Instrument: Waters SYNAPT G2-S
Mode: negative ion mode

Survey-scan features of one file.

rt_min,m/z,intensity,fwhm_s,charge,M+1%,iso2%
8.48,925.477,4.2e4,3,1,49,14
8.50,513.288,1.7e4,5,1,31,-
8.52,265.148,2.0e5,5,1,10,4
8.52,596.321,1.9e4,6,-,-,-
8.52,647.361,9.7e3,5,1,31,10
8.54,389.269,1.1e5,4,1,21,-
8.54,455.241,4.5e4,4,1,21,-
8.54,331.191,2.8e4,32,1,20,5
8.54,457.256,1.4e4,4,1,26,-
8.55,485.327,6.4e4,4,1,29,-
8.57,476.278,1.3e5,6,1,21,-
8.59,471.311,3.9e5,5,1,26,-
8.59,539.298,2.3e4,5,1,28,-
8.59,453.300,1.4e4,7,-,-,-
8.63,297.153,3.9e4,12,1,15,4
8.63,313.238,3.2e4,4,1,16,-
8.63,631.309,2.4e4,5,1,28,7
8.63,501.321,1.1e4,6,1,30,-
8.65,489.296,4.3e4,6,1,27,7
8.65,391.284,3.6e4,6,1,24,5
8.65,633.399,2.3e4,6,1,35,-
8.65,511.277,1.6e4,6,1,25,-
8.65,387.220,1.1e4,8,1,22,-
8.67,467.279,2.1e4,3,1,31,-
8.67,469.294,2.0e4,4,1,32,-
8.68,471.347,1.9e5,3,1,25,4
8.68,595.288,2.5e4,5,1,31,12
8.68,483.310,1.6e4,4,1,27,-
8.68,539.333,1.4e4,4,1,32,-
8.68,387.253,1.4e4,4,1,22,-
8.70,485.290,1.3e4,4,1,30,-
8.70,389.269,1.3e4,4,-,-,-
8.72,481.258,1.2e4,7,1,24,-
8.74,439.246,8.2e4,5,1,18,5
8.74,469.256,4.1e4,4,1,21,5
8.77,487.341,2.5e4,3,1,33,8
8.77,487.305,9.7e3,5,1,23,-
8.79,452.277,6.6e4,5,1,18,4
8.79,309.173,1.2e4,5,-,-,-
8.82,485.326,4.1e5,5,1,26,-
